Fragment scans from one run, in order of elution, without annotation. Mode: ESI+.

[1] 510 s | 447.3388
#Product m/z;intensity
123.0462;57
138.1800;56
178.1093;56
191.0076;52
231.1078;53
238.1286;53
247.1031;58
282.3188;59
313.2174;64
377.2423;81
396.7383;56
445.2375;100
445.2761;80
445.3230;91

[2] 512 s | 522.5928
#Product m/z;intensity
149.1398;17
154.1642;17
179.1123;17
179.1496;16
201.0868;16
207.0804;16
212.1084;16
223.0643;17
237.1532;21
371.2255;19
465.3127;16
504.2792;16
520.4177;20
522.5998;100

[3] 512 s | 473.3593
#Product m/z;intensity
105.0712;23
263.1236;31
276.1465;28
305.2360;26
337.2461;23
341.3022;46
341.3272;24
415.3246;27
415.3510;29
429.2897;31
455.2338;26
471.3432;35
471.3791;34
473.3605;100

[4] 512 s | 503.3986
#Product m/z;intensity
131.0065;26
162.9864;29
193.0850;26
199.0289;25
223.0970;28
275.1617;24
275.2377;26
291.2365;23
335.1003;24
405.3561;26
439.2689;24
443.3468;28
445.3655;31
501.3815;100

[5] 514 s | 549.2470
#Product m/z;intensity
99.0769;22
107.0858;23
137.1172;22
360.2832;23
371.8095;23
466.2843;23
477.2617;39
495.2186;22
503.2423;28
505.2799;37
531.2397;33
534.2303;23
547.4288;23
549.2457;100

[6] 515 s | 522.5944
#Product m/z;intensity
109.1038;15
127.0722;14
147.1094;14
180.9892;14
244.1050;13
319.2669;14
323.1515;14
367.7640;16
370.2338;17
377.2868;14
405.2946;13
433.2810;15
519.8104;15
522.5954;100

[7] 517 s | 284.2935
#Product m/z;intensity
95.0847;17
97.1036;18
102.0924;18
116.1039;29
130.1215;15
145.1390;15
157.0238;20
172.1730;18
182.0968;18
182.9896;14
193.1091;15
200.2028;22
214.2233;15
284.2969;100

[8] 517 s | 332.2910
#Product m/z;intensity
100.1140;93
125.1323;82
139.0796;84
140.1190;86
141.0252;95
185.1282;70
187.1512;93
221.1711;100
223.0934;77
228.9340;67
230.7626;74
236.1482;68
240.2583;82
247.1308;70

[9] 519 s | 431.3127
#Product m/z;intensity
135.1156;100
164.1510;53
181.0883;70
285.1848;53
291.1474;59
313.1055;55
313.1866;59
315.2010;53
347.1428;70
375.3295;61
405.2146;62
413.2914;55
429.2677;58
429.3260;92

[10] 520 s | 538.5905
#Product m/z;intensity
137.0519;12
149.0226;11
225.1849;12
277.1352;11
282.3091;15
286.3048;15
293.1346;19
307.1434;12
322.1540;13
423.3484;13
492.5645;12
536.4417;12
536.6097;21
538.5907;100

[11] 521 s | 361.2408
#Product m/z;intensity
102.9537;39
104.9674;100
109.1013;36
122.9804;44
123.0393;33
149.0227;36
149.1296;41
179.1384;38
184.1194;45
207.1342;37
253.1620;43
279.2001;30
285.1632;38
301.1733;36

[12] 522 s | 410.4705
#Product m/z;intensity
169.0344;10
173.0979;12
186.2142;14
191.1122;13
214.2553;11
251.1898;10
270.3257;12
295.1624;10
312.0851;12
333.2037;11
336.2187;12
366.2899;13
408.2733;12
410.4719;100

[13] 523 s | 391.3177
#Product m/z;intensity
106.0794;33
109.1100;32
123.0805;58
149.0256;32
179.1452;100
191.1041;24
221.1215;21
267.0251;20
347.2204;22
359.3029;34
375.1957;22
389.2151;25
389.2563;79
391.3191;63

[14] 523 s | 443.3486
#Product m/z;intensity
107.9716;15
111.1318;16
113.0535;16
113.0683;20
119.0827;16
123.1148;16
135.0790;17
136.0662;15
153.0936;17
165.0938;14
185.1152;14
191.1124;18
423.4129;17
443.3534;100

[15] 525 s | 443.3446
#Product m/z;intensity
119.0850;91
152.1446;80
173.0959;89
189.0928;82
208.0641;95
223.1745;78
245.1147;93
245.1832;82
251.0047;95
272.1526;80
297.1605;89
301.0882;85
336.2201;78
441.3564;100

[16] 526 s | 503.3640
#Product m/z;intensity
111.0414;18
170.1129;23
177.0884;17
233.2216;18
235.1290;18
429.2980;19
429.3359;19
441.4152;20
443.3630;26
445.3597;22
487.2443;18
500.3474;18
501.2930;23
501.3887;100

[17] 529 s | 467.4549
#Product m/z;intensity
111.0816;46
140.9928;52
181.0919;32
210.1885;43
223.1331;38
239.2110;41
240.2718;41
252.2711;31
406.4452;90
432.4095;34
449.4486;100
450.4431;71
450.4534;36
467.4539;54

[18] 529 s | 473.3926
#Product m/z;intensity
116.0531;27
134.9862;16
153.1333;16
202.1131;15
263.1273;16
305.0908;15
319.1117;21
335.1776;17
341.3074;17
361.1533;16
375.1696;15
431.4046;21
437.3406;15
473.3985;100

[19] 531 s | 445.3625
#Product m/z;intensity
109.0992;5
122.1072;6
167.0682;5
204.0946;5
238.9702;5
259.1345;5
267.1281;5
275.1244;5
286.3151;5
292.2799;5
305.1723;5
323.1657;5
443.3432;16
445.3656;100

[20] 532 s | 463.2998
#Product m/z;intensity
134.9790;21
135.0785;22
135.1109;20
141.0510;20
189.0865;22
193.0813;20
326.2321;20
351.1808;39
401.2337;29
449.4328;23
461.2852;24
461.3556;32
461.3983;26
463.3023;100

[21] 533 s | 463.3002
#Product m/z;intensity
109.1058;30
135.0535;33
140.9995;38
179.1468;28
263.0911;34
321.1305;30
345.1907;31
351.1738;37
387.3203;28
443.3546;30
461.2152;42
461.2859;48
461.3617;71
463.3024;100

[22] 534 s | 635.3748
#Product m/z;intensity
123.0425;87
137.0546;47
226.9528;49
233.1655;47
263.1234;56
307.1443;71
322.7518;49
323.0988;49
440.1785;53
497.2629;53
538.3895;51
575.4319;69
633.1387;61
633.4178;100

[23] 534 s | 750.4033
#Product m/z;intensity
99.0894;6
139.0777;8
254.0917;8
321.1986;8
322.8738;7
350.3019;7
429.2776;6
482.5331;7
709.3810;100
710.3823;36
711.3776;32
712.3826;20
713.3926;18
747.4653;8

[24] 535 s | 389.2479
#Product m/z;intensity
109.1059;24
121.0652;23
151.0662;22
169.1075;23
175.0654;24
209.1334;36
235.0919;26
253.1313;22
273.1516;27
275.1420;22
277.2226;32
279.1646;23
335.1442;24
389.2500;100

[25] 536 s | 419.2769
#Product m/z;intensity
123.1193;28
131.0043;25
174.0530;25
175.1524;25
181.0837;28
201.0249;27
263.1645;39
275.1289;26
293.1359;24
382.1442;28
401.2634;28
417.3022;56
417.3614;30
419.2751;100

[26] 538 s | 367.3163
#Product m/z;intensity
97.1030;98
111.0498;78
121.0606;78
125.0946;75
143.0344;92
144.0192;100
197.1518;88
210.0839;76
225.1138;100
237.1191;86
337.2054;76
349.3445;100
358.2581;80
361.0929;78

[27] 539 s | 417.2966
#Product m/z;intensity
109.1002;53
123.1168;57
148.0720;58
163.1329;78
171.1242;66
190.8343;54
192.1122;58
267.1223;62
291.1554;63
354.2011;54
359.1930;57
364.2920;62
386.2759;66
417.2957;100

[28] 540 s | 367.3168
#Product m/z;intensity
100.9883;80
109.1015;68
111.1148;71
123.1124;91
148.0648;98
180.1685;86
181.1476;75
199.1073;86
201.0442;93
227.9537;71
259.1287;84
301.2119;100
323.2224;70
365.1435;73

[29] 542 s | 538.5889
#Product m/z;intensity
123.0405;8
125.1324;6
143.0653;6
212.1080;6
223.0579;6
282.3123;14
286.3119;7
299.1633;5
363.1872;6
495.2922;6
520.5847;12
521.5963;6
536.6112;21
538.5904;100

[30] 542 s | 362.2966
#Product m/z;intensity
99.0931;32
123.0823;48
137.0965;32
152.1564;36
179.1412;100
192.1176;32
210.1598;54
218.1545;70
251.1376;37
261.1799;40
277.2252;31
307.2280;53
308.2227;33
319.1892;35

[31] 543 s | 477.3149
#Product m/z;intensity
132.9843;30
133.0807;31
153.0556;37
154.0602;25
223.1413;25
365.1881;34
374.2706;25
387.0576;25
400.2545;24
474.3882;27
475.2956;32
475.3360;37
475.3802;34
477.3168;100

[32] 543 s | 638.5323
#Product m/z;intensity
95.0868;37
123.1191;26
175.0414;28
251.1240;25
291.2292;22
295.1915;28
297.8293;23
329.2463;24
498.4481;26
515.3696;22
547.4323;28
635.1599;24
635.4435;25
638.5322;100

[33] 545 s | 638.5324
#Product m/z;intensity
145.1060;12
149.1035;14
177.0438;12
193.1641;16
226.9501;18
293.1599;15
295.1853;20
324.2074;13
329.2514;27
333.2465;11
391.3305;13
461.4084;13
499.5042;13
638.5323;100

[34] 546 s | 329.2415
#Product m/z;intensity
117.0952;74
123.1160;75
126.1367;77
130.9953;74
151.0810;77
151.1177;87
177.0276;77
177.1627;66
181.0838;70
184.1202;100
221.0655;66
230.1079;66
237.1167;87
258.0028;70

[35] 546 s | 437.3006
#Product m/z;intensity
85.0477;18
95.0851;30
113.0005;88
114.0059;19
147.0883;18
169.0264;100
181.0543;20
184.8919;19
206.1508;24
241.1640;20
247.0943;21
253.0875;18
279.1681;20
435.2697;20

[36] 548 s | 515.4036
#Product m/z;intensity
151.0714;14
178.0727;14
191.0302;16
213.0403;14
248.1061;19
279.1284;21
375.2543;19
399.2331;16
429.3623;21
461.3759;15
513.2607;14
513.3067;16
513.3868;37
515.4112;100

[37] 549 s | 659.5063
#Product m/z;intensity
226.1603;21
229.7996;24
262.2558;79
263.2573;30
296.2529;24
516.4759;81
517.6767;20
518.4829;24
534.4908;100
535.4911;67
536.4929;28
601.4478;44
657.5051;35
657.5764;20

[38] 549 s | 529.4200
#Product m/z;intensity
140.0840;33
175.0362;43
180.8906;38
220.1660;39
259.1096;38
329.2489;42
391.2815;38
468.0106;35
473.2947;65
474.1881;34
487.4069;36
526.3257;42
526.3942;38
527.4475;100

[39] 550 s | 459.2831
#Product m/z;intensity
121.0668;26
134.9808;33
139.1145;24
153.0554;29
191.0069;44
233.0870;27
275.1241;24
296.2948;24
305.1302;25
309.1695;24
351.1760;26
457.2988;31
457.3615;40
459.2803;100

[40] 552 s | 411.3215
#Product m/z;intensity
93.0003;79
103.9356;78
109.1017;100
123.0814;72
163.1811;72
169.0967;63
189.0915;61
254.9897;67
263.1295;61
265.1966;63
285.0340;61
285.1818;67
409.2491;63
411.3194;67

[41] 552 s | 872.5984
#Product m/z;intensity
113.0004;43
169.0263;61
218.9305;37
338.1671;35
365.2003;45
405.2351;39
438.3425;44
438.5021;51
459.2882;88
463.3800;36
481.2642;37
482.5270;77
560.3906;65
872.6013;100

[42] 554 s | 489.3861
#Product m/z;intensity
305.1244;21
319.2824;23
329.3577;23
361.1916;100
361.2410;21
362.1966;30
362.2290;28
415.4037;22
417.2575;41
473.3311;27
487.2501;23
487.3181;25
487.3787;76
489.3907;85

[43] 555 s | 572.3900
#Product m/z;intensity
235.1280;11
248.1304;24
266.1375;31
303.1839;12
400.2473;19
431.1963;11
460.2634;31
461.2749;22
473.3083;15
485.4312;10
512.3610;20
526.2476;13
569.3715;17
572.3920;100

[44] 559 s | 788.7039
#Product m/z;intensity
207.0609;7
215.1460;7
226.1162;9
262.1823;7
387.2392;7
438.4991;8
447.9156;7
451.3779;100
452.3787;37
453.3840;23
517.3796;9
689.4620;7
785.5304;7
786.6068;7

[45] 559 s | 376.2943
#Product m/z;intensity
97.0614;80
124.0488;83
135.0840;68
189.1533;83
193.0811;85
199.8474;74
218.1694;83
249.1859;71
264.1616;75
275.1492;68
287.1359;83
289.2646;100
303.1713;80
360.3080;75

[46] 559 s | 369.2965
#Product m/z;intensity
99.0440;44
107.0865;58
127.0404;100
135.1210;48
167.0693;46
181.0813;43
187.0297;39
214.0293;43
234.0773;42
255.1180;51
268.1359;35
314.1683;48
352.1452;37
367.1748;45

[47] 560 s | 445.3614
#Product m/z;intensity
123.0378;36
165.0606;31
167.1130;29
183.0660;37
205.0866;29
205.1322;35
235.0955;29
271.0935;31
285.1834;30
343.2605;29
376.2113;31
400.2919;35
443.3452;100
445.3622;97

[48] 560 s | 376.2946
#Product m/z;intensity
119.0893;75
182.1244;87
189.1503;73
192.1154;79
207.1522;87
209.1680;79
252.1665;75
255.1207;77
259.1485;73
271.0931;82
291.1560;100
319.9943;77
359.2240;80
374.3814;73

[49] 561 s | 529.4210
#Product m/z;intensity
121.1025;20
139.0731;15
179.1498;15
191.1456;18
249.1446;17
319.2257;17
357.3189;17
411.2090;15
415.2538;16
457.4238;18
471.3744;18
475.2427;17
527.4229;31
529.4261;100

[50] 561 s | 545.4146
#Product m/z;intensity
121.1069;18
151.0798;19
311.1552;18
347.1539;20
367.1704;19
389.2975;18
457.4306;24
460.2248;20
476.1891;19
481.2650;18
485.3952;22
486.4064;19
543.4330;100
545.4084;93

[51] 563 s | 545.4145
#Product m/z;intensity
277.1448;22
333.2863;30
357.2870;23
371.2388;23
415.3545;24
449.2370;32
481.2702;72
486.4035;24
487.4131;39
527.4274;26
543.3272;27
543.4005;88
543.4405;100
545.4164;90

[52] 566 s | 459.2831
#Product m/z;intensity
45.9145;19
123.0796;20
134.9811;47
191.0107;69
261.1550;20
289.2187;17
319.1903;19
334.2852;19
359.2468;19
371.2934;19
374.3409;18
431.2720;19
457.2350;24
459.2845;100

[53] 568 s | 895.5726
#Product m/z;intensity
191.0057;8
269.1344;9
389.9192;10
414.1524;9
453.5213;14
458.2426;10
459.2865;100
460.2917;37
461.3014;42
462.3026;16
556.8699;9
731.9484;9
774.8011;9
891.7131;9

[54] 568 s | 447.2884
#Product m/z;intensity
99.0956;29
140.1152;23
147.0428;27
235.1353;31
259.1747;22
287.1901;23
347.3031;27
389.3103;24
405.8745;23
445.2427;38
445.2524;34
445.2806;100
445.3359;72
445.3755;59

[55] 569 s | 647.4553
#Product m/z;intensity
137.1059;7
147.1291;7
205.1714;9
268.3013;8
346.2862;6
365.3453;7
441.2926;13
442.3076;11
446.7589;6
556.3820;8
645.4180;8
645.4924;9
645.5430;7
647.4566;100

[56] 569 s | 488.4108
#Product m/z;intensity
263.0847;17
318.2161;17
319.1718;16
327.1829;16
334.2554;16
347.2572;17
375.2059;16
376.2178;19
453.2694;19
485.3133;16
485.3905;18
485.5386;18
486.3992;34
488.4138;100

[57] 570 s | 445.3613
#Product m/z;intensity
128.9597;31
137.0570;32
151.1052;24
155.1046;30
166.0926;28
191.0682;26
208.1040;24
229.0972;24
375.2456;25
389.1935;28
399.2310;27
443.2180;25
443.3474;57
445.3620;100

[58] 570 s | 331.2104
#Product m/z;intensity
120.0904;35
139.0823;36
140.9948;34
145.0314;30
147.1170;38
212.2359;30
215.1103;30
235.1008;34
270.8797;22
275.1747;25
287.1586;23
309.1393;27
317.2156;27
331.2123;100

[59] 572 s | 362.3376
#Product m/z;intensity
104.9731;53
119.0953;53
122.9816;70
123.0086;47
153.0884;45
158.9645;100
161.0600;50
181.0538;45
198.1283;49
226.9421;50
231.1349;60
233.1273;50
275.1811;45
306.1717;42

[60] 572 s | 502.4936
#Product m/z;intensity
105.0690;70
109.1036;80
149.1396;78
155.0822;72
193.1260;69
202.1803;81
223.1650;70
320.8699;69
365.2423;77
373.2931;86
417.3784;92
443.3407;92
445.2747;70
500.3708;100

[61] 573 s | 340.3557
#Product m/z;intensity
95.0856;10
109.1075;11
111.0789;10
135.1109;9
156.1693;8
163.0715;8
216.1179;12
221.1118;8
270.3163;9
273.1505;8
274.7350;8
306.2476;7
338.3351;29
340.3548;100

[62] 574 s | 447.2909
#Product m/z;intensity
125.1077;17
131.0721;18
153.0462;17
225.2298;18
289.1409;18
383.3145;19
401.2119;17
403.2096;17
430.3197;19
445.2271;21
445.2782;33
445.3364;28
445.3661;22
447.2881;100

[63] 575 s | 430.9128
#Product m/z;intensity
121.0609;31
134.0701;32
158.8754;36
158.9667;100
163.0395;29
165.1272;29
226.9486;41
229.1276;34
237.1196;32
290.1787;30
293.2109;32
364.2124;31
373.2372;29
429.3106;33

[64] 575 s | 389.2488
#Product m/z;intensity
121.1069;12
123.0862;13
131.0066;11
135.1161;11
145.1012;10
149.0208;11
155.1123;11
179.1452;17
180.1421;11
192.1512;13
235.0950;11
278.1712;11
333.2922;10
389.2500;100

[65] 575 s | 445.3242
#Product m/z;intensity
108.0855;52
123.0774;51
142.1079;48
169.0506;55
209.0874;60
235.1164;55
262.1786;54
291.1220;49
348.2933;55
355.1952;49
388.2144;52
413.3027;89
429.2529;54
443.3086;100

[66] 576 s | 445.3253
#Product m/z;intensity
99.0477;49
128.9552;44
203.1780;45
238.1535;62
249.1381;49
327.1904;46
357.2899;56
357.3212;50
385.3293;50
399.2563;56
405.2199;51
414.3172;100
443.2593;49
443.3513;76

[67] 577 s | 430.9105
#Product m/z;intensity
123.0433;22
157.0991;23
158.9624;67
169.0246;20
172.0630;21
205.1203;19
226.9499;100
334.2083;30
342.1985;20
392.2875;20
428.7044;28
429.2750;29
429.3207;22
429.3653;47

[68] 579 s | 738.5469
#Product m/z;intensity
260.2377;83
278.2458;60
280.2602;73
286.3091;48
376.3177;80
377.3032;37
452.5142;42
481.2628;36
510.4673;38
540.4788;100
542.5001;39
558.4779;76
559.4907;58
613.3899;40

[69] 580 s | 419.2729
#Product m/z;intensity
149.0302;36
177.0828;40
193.0854;35
235.1190;29
251.1303;33
261.1479;50
285.1047;30
294.1380;29
303.1251;31
347.1902;40
359.2572;40
417.2484;81
417.3728;43
419.2747;100

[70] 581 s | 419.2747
#Product m/z;intensity
110.0662;20
123.0418;19
123.0970;18
189.0788;17
221.1508;16
235.1312;16
277.1824;16
293.2172;16
317.2190;23
331.2309;18
333.1754;16
373.3163;18
404.1984;18
419.2703;100

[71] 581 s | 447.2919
#Product m/z;intensity
107.9653;18
113.0026;21
135.0904;20
149.0157;19
155.0079;17
165.1269;22
179.0695;18
291.1555;22
303.1252;22
361.2329;21
373.2548;18
445.2861;43
445.3621;37
447.2903;100

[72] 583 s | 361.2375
#Product m/z;intensity
102.9526;37
104.9691;29
115.0728;31
127.1152;37
137.1385;36
139.0705;37
158.9623;31
180.1472;44
301.1429;35
306.1788;31
343.0161;34
359.2052;34
359.2498;33
361.2411;100

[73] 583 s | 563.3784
#Product m/z;intensity
113.0598;19
226.9529;100
278.2106;18
282.3177;23
482.2662;19
501.3065;25
503.4567;19
516.8801;21
561.3256;26
561.3608;19
561.4021;38
561.4581;23
561.4890;24
563.3745;84

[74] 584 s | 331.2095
#Product m/z;intensity
124.1216;21
133.0969;18
161.0173;19
186.0858;13
218.0864;19
222.1288;12
224.1118;16
233.0880;18
245.1860;15
255.1617;18
259.1257;13
276.1530;17
325.2059;13
331.2093;100

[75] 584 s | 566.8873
#Product m/z;intensity
104.1096;44
123.1223;56
158.9630;99
167.1460;46
226.9501;100
259.1257;46
335.2678;46
481.2753;60
483.2802;62
509.3916;66
554.2387;47
564.3798;96
565.3257;75
565.3798;56

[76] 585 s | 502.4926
#Product m/z;intensity
109.1121;36
257.1336;30
327.2119;31
345.1983;30
403.3149;33
415.3736;32
417.3550;31
441.3136;32
441.3588;43
447.3230;33
499.2991;35
500.2716;35
500.3335;42
502.4979;100

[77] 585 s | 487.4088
#Product m/z;intensity
137.0617;14
153.0517;13
165.0550;15
166.0952;15
172.1048;16
205.1174;15
321.1949;15
390.2717;15
425.1635;15
429.2484;14
484.5293;17
485.2838;19
485.3963;54
487.4132;100

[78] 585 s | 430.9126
#Product m/z;intensity
123.0795;38
127.0742;36
150.0648;40
158.9648;100
163.1458;40
173.1298;48
184.8959;40
226.9514;56
311.3024;36
317.1721;39
319.1969;38
345.2834;37
363.2486;43
371.2583;38

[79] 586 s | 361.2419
#Product m/z;intensity
90.9789;53
104.9705;100
113.0599;68
134.0378;67
153.0862;61
158.9649;50
179.0644;89
226.9544;54
303.2052;58
341.1757;61
343.1822;65
359.1557;64
359.2136;57
359.2531;60

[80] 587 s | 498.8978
#Product m/z;intensity
136.1237;15
158.9617;30
190.8558;14
225.1042;13
226.9501;100
257.0815;15
277.1450;15
355.0921;13
493.4039;14
496.3276;25
496.5745;21
496.8320;16
497.2585;17
497.3351;13

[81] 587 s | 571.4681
#Product m/z;intensity
93.0250;23
132.9839;22
139.0747;21
166.0997;25
169.0859;25
228.9597;24
233.1178;20
235.1317;21
257.1038;21
331.9656;23
349.2096;24
540.8564;20
569.3008;28
571.4615;100

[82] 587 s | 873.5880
#Product m/z;intensity
130.1644;20
239.1209;19
331.2335;23
360.7515;21
390.2425;18
418.8040;20
437.2976;37
439.3149;38
440.3147;43
466.4473;18
466.5305;100
467.5390;43
468.5371;34
871.5507;18

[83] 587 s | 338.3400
#Product m/z;intensity
121.1019;32
123.0811;33
123.1121;25
136.0633;51
179.1009;28
221.1235;36
224.1198;35
225.1341;27
235.1244;26
254.2555;30
273.1075;31
282.7863;29
320.3487;30
338.3409;100

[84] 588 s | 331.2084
#Product m/z;intensity
91.0583;17
111.0831;18
125.0943;18
133.1011;16
150.9531;17
163.0334;19
178.9971;19
179.1356;28
184.0680;18
240.2643;19
272.0943;20
275.1079;21
316.1662;17
331.2081;100

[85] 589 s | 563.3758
#Product m/z;intensity
158.9608;21
226.9525;57
227.9652;17
253.1461;20
310.3013;21
449.2472;24
481.2731;37
520.5866;31
521.3726;17
560.5151;17
561.3430;18
561.3588;36
561.3972;24
563.3758;100

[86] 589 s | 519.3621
#Product m/z;intensity
193.0871;5
295.1153;8
309.1632;4
363.1718;5
407.2392;32
408.2422;16
409.2454;5
516.4476;13
517.2072;7
517.3591;15
517.4258;12
517.4447;11
517.4573;18
519.3665;100

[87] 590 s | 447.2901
#Product m/z;intensity
165.0858;20
174.9438;23
197.0845;20
209.0781;24
229.1058;19
253.1414;24
333.2730;23
345.2065;21
387.2882;18
389.3219;18
445.2684;46
445.3237;54
445.3607;68
447.2943;100

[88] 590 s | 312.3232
#Product m/z;intensity
88.1029;25
109.0682;41
111.1210;25
147.0492;29
157.0937;27
165.0883;30
183.0705;25
197.1125;24
212.1050;30
213.1585;24
221.1949;25
227.0678;29
294.3118;29
312.3242;100

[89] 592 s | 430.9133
#Product m/z;intensity
131.0543;43
158.9669;100
185.1177;46
191.0710;48
226.9524;61
233.0697;46
303.2327;39
305.1767;39
357.2344;42
366.2360;41
375.3265;56
389.1359;48
429.2227;70
429.2482;55

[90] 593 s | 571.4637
#Product m/z;intensity
117.0907;27
123.1213;38
157.1014;31
158.9629;29
193.0957;30
282.9983;27
384.2163;27
386.0834;32
397.1866;28
465.2246;29
510.4521;27
525.2852;31
569.4457;65
571.4721;100

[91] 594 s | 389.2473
#Product m/z;intensity
123.0794;13
161.1334;16
173.0983;12
217.1110;14
221.0917;13
251.0863;13
295.1905;12
319.1967;13
320.2715;11
333.1537;13
368.0361;13
387.2310;19
387.2960;12
389.2494;100

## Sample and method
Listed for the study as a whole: Acropora, Porites
Mass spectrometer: maXis
Preparation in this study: Tissue discs extracted in 70% methanol/30% water; Bruker maXis qTOF, water-acetonitrile gradient with 0.1% formic acid, 0.5 ml/min, positive mode data-dependent MS/MS.
Study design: Coral holobionts on remote reef islands were sampled along transects across the interface with competing algae or other corals. Samples A to E run from coral, through the interaction zone, into the competitor. The study tests how self versus non-self interactions change the coral metabolome.
Extract: 70% methanol
Material: coral or algae tissue disc
Setting: Flint island
Method: maXis qTOF positive mode
Transect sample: E
Project: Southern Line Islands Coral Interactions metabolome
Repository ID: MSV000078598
